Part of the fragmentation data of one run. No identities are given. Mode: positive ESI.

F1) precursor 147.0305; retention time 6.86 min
mz = [124.0150,97.0080,78.9976,142.0253,60.9871,64.9279,147.0308,123.9643,56.0582]
intensity = [100,20,10,10,9,8,7,6,6]

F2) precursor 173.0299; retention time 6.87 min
mz = [122.0194,150.0142,99.0037,132.0036,97.0080,78.9976,60.9871,80.9932,90.9037]
intensity = [100,86,53,18,14,9,7,6,5]

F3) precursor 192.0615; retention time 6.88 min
mz = [128.0194,100.0247,105.0035,86.9932,68.9828,146.0299,118.0352,82.0143,110.0088,151.0353,123.9645,123.0141]
intensity = [100,45,31,27,21,16,13,12,10,10,6,5]

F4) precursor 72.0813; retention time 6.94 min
mz = [72.0814,55.0549,57.0580]
intensity = [100,42,17]

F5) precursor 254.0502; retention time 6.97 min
mz = [163.0450,145.0345,231.0347,119.0191,58.9984,77.0089,84.9601,101.0088,137.0294,186.0613,168.0504,249.0453,163.0087,213.0242,56.9656]
intensity = [100,92,56,37,30,20,8,6,6,6,5,5,5,4,4]

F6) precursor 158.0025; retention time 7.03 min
mz = [97.0080,125.0026,78.9975,106.9922,56.9654,70.0657,60.9871,148.0185,120.0238]
intensity = [100,87,30,28,7,7,5,5,4]

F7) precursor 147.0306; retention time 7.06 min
mz = [124.0150,97.0080,78.9975,60.9871,123.9644,142.0254,64.9278,147.0308,56.0583,91.0546,119.0686]
intensity = [100,19,12,12,10,9,6,6,5,5,4]

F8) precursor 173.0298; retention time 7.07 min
mz = [122.0194,150.0141,99.0036,132.0036,97.0080,78.9976,60.9871,80.9932,104.0089,90.9036]
intensity = [100,86,47,17,13,10,9,9,5,5]

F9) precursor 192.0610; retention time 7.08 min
mz = [128.0193,100.0247,105.0035,86.9931,68.9827,146.0296,82.0142,118.0349,110.0089,151.0352,90.0423,169.0345,123.0139,164.0419,65.0392]
intensity = [100,44,37,29,16,15,11,10,8,5,5,5,5,4,4]

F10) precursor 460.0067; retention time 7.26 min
mz = [98.9757,116.9861,56.9654,332.9616,262.0417,158.9964,134.9964,177.0069,228.0363,244.0311,253.0051]
intensity = [100,43,23,23,17,15,10,9,7,5,4]

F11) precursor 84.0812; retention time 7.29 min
mz = [56.0501,84.0816]
intensity = [100,17]

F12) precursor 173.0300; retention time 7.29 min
mz = [122.0194,150.0141,99.0036,132.0036,97.0080,78.9976,60.9871,80.9932]
intensity = [100,84,49,19,15,9,6,6]

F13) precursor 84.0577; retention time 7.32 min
mz = [84.0562,56.0501,53.0029,68.9232]
intensity = [100,30,8,4]

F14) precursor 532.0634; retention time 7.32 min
mz = [56.9655,316.0887,258.0833,334.0990,98.9757,276.0939,116.9861,88.9373,118.9475,242.0521,84.9603,300.0937,120.9632,240.0730,102.9528,224.0417,212.0957,308.0663,290.0552,97.9679,134.9965,136.9581]
intensity = [100,97,77,30,28,15,14,13,12,11,11,11,7,7,7,7,6,6,6,5,5,4]

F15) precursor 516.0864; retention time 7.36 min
mz = [292.0882,260.1163,242.1057,196.1181,300.1111,274.0903,194.1026,436.1433,240.1025,318.1216,180.0869,312.1112,276.1113,216.1442,198.1337,274.0780,256.0797,188.1131,170.1024,316.0883,176.0921,131.0190,178.1073,77.0088,214.1284,216.8133,212.1131,142.0713]
intensity = [100,84,67,61,58,49,41,37,33,26,24,21,17,16,15,15,15,12,12,11,10,10,10,9,9,9,8,7]

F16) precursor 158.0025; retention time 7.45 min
mz = [97.0080,125.0026,78.9976,106.9922,56.9654,70.0657,60.9871,120.0237,63.0027]
intensity = [100,92,32,30,10,8,7,5,4]

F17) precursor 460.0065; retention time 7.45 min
mz = [98.9757,116.9861,332.9616,56.9654,262.0417,158.9964,134.9965,177.0068,228.0361,244.0310,253.0051]
intensity = [100,52,26,26,21,17,15,11,8,6,6]

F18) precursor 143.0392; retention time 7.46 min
mz = [120.0237,97.0080,78.9976,125.0233,97.0287,60.9871,60.9583,119.0191,138.0341,102.0135,78.9015,58.9210]
intensity = [100,87,36,16,15,15,12,7,7,6,6,6]

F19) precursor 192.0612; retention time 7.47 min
mz = [128.0194,146.0600,100.0247,86.9932,105.0036,68.9827,82.0143,146.0298,128.0498,118.0351,110.0089,123.9645,151.0351,132.0445,169.0346,64.9279,123.0140]
intensity = [100,71,43,33,30,23,14,13,12,11,10,7,6,6,5,5,4]

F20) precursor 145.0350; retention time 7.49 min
mz = [122.0194,97.0079,78.9975,60.9871,121.9663,62.9297]
intensity = [100,25,20,16,9,8]

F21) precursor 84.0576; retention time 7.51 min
mz = [84.0561,56.0501,50.9420,56.9619]
intensity = [100,29,4,4]

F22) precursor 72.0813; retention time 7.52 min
mz = [72.0813,55.0549,57.0580]
intensity = [100,37,14]

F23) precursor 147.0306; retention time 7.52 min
mz = [124.0150,97.0079,123.9644,78.9975,64.9278,60.9871,142.0253,147.0306,122.0194,56.0582,91.0546]
intensity = [100,24,13,12,10,10,9,8,5,4,4]

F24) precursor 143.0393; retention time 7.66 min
mz = [120.0237,97.0079,78.9975,60.9871,119.0191,101.0087,97.0287,60.9583,102.0132,136.8604,88.8889]
intensity = [100,75,35,24,23,13,12,9,7,6,6]

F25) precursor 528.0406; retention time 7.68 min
mz = [130.0652,98.9757,342.9726,116.9861,56.9654,332.9616,97.9376,305.0266,134.9964,158.9965,213.0334]
intensity = [100,41,23,19,16,8,8,5,5,5,4]

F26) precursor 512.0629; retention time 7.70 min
mz = [130.0652,143.0188,119.0191,101.0087,158.9960,161.0293,116.9856,316.9843,134.9962]
intensity = [100,12,11,9,8,7,6,5,5]

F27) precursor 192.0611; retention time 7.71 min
mz = [128.0193,100.0246,105.0035,86.9931,68.9827,146.0297,82.0142,151.0349,110.0089,118.0351,175.0251,123.9643,118.0414,64.9279,123.0140,169.0344,130.0652,68.9526]
intensity = [100,49,41,30,22,19,14,11,10,10,6,5,5,5,5,5,4,4]

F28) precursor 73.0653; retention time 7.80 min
mz = [55.0549,73.0654,56.0582,58.0420,53.0392]
intensity = [100,63,8,6,5]

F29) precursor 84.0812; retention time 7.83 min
mz = [56.0501,84.0812,76.8754]
intensity = [100,15,7]

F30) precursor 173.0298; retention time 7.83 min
mz = [122.0193,150.0140,99.0036,173.0293,132.0036,97.0080,78.9976,80.9932,60.9871,129.0573,104.0089]
intensity = [100,89,49,21,19,15,10,7,6,5,5]

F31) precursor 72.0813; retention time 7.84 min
mz = [72.0814,55.0549,57.0580]
intensity = [100,39,15]

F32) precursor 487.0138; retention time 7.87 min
mz = [130.0652,98.9757,116.9861,342.9726,56.9654,332.9615,97.9376,289.0494,231.0437]
intensity = [100,35,18,17,15,8,6,5,5]

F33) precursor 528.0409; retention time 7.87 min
mz = [130.0652,98.9757,342.9725,116.9861,56.9654,332.9615,97.9376,158.9965,134.9964,231.0439,305.0265,289.0490]
intensity = [100,40,23,19,15,8,7,5,5,5,4,4]

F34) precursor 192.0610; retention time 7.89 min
mz = [128.0193,100.0246,105.0035,86.9932,68.9827,146.0297,82.0143,56.9654,110.0089,118.0349,151.0351,123.9645,139.0149]
intensity = [100,37,33,26,18,15,9,9,8,8,7,5,4]

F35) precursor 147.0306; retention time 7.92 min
mz = [124.0150,97.0080,64.9279,123.9644,60.9871,78.9975,142.0253,147.0308,122.0193]
intensity = [100,18,14,12,12,11,10,7,6]

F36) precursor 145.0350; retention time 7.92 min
mz = [122.0194,97.0080,78.9976,60.9871,121.9662,62.9297]
intensity = [100,21,19,16,12,10]

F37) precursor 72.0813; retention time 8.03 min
mz = [72.0813,55.0549,57.0579]
intensity = [100,36,14]

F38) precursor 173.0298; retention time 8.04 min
mz = [122.0194,150.0142,99.0036,132.0036,97.0080,78.9976,80.9932,60.9871,104.0088]
intensity = [100,89,48,22,10,10,10,10,5]

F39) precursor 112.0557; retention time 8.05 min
mz = [89.0024,98.0076,89.0402,80.0348,70.0657,100.0246,59.9308,100.9570,79.9972]
intensity = [100,23,17,10,9,7,6,4,4]

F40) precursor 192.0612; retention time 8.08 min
mz = [128.0193,100.0246,105.0035,86.9931,146.0297,68.9827,82.0143,110.0089,118.0350,151.0353,123.9643]
intensity = [100,37,29,24,16,16,12,9,9,8,5]

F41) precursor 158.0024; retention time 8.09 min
mz = [97.0080,125.0026,78.9975,106.9922,56.9654,70.0657,120.0237,60.9871]
intensity = [100,72,26,23,9,6,6,4]

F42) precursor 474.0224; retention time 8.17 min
mz = [98.9757,116.9861,276.0575,332.9617,56.9654,158.9964,134.9965,177.0068,242.0520,258.0468,350.9722]
intensity = [100,42,27,22,22,14,10,9,9,6,6]

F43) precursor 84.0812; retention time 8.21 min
mz = [56.0501,84.0812,55.0003,79.0624,58.9989]
intensity = [100,21,6,6,6]

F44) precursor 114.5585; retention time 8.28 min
mz = [71.0297,62.0244,100.0249,80.0350,55.0548,79.0547,55.0240]
intensity = [100,20,9,6,5,4,4]

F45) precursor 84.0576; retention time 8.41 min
mz = [84.0561,56.0501]
intensity = [100,39]

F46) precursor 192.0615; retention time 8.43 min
mz = [128.0194,100.0247,105.0035,86.9932,68.9828,146.0297,82.0143,118.0351,151.0352,110.0088,123.9645,68.9527,123.0139]
intensity = [100,49,35,31,15,15,13,12,10,9,5,4,4]

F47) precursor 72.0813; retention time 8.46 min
mz = [72.0814,55.0549,57.0580]
intensity = [100,43,15]

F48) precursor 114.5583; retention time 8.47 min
mz = [71.0297,62.0244,80.0349,100.0248]
intensity = [100,22,9,7]

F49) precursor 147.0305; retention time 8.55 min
mz = [124.0150,97.0079,123.9644,64.9279,78.9975,142.0254,60.9871,147.0308,122.0192]
intensity = [100,23,17,14,13,11,9,8,5]

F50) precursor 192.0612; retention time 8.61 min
mz = [128.0193,100.0247,105.0036,86.9932,146.0297,68.9827,82.0142,110.0089,151.0352,118.0350,123.9644]
intensity = [100,41,32,25,17,16,10,10,9,8,5]

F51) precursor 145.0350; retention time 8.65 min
mz = [122.0194,97.0080,78.9975,60.9871,121.9662,62.9297,145.0351]
intensity = [100,27,18,17,17,14,5]

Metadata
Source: Arabidopsis thaliana
Mass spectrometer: Q Exactive
Material: leaves
Extract: methanol-water (1:1)
Time: 3 h after wounding
Setting: ambient light
Treatment: wounding
Method: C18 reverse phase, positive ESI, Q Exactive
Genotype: wild type (Col)
Dataset: Athaliana WT mutant 0-6h positive mode
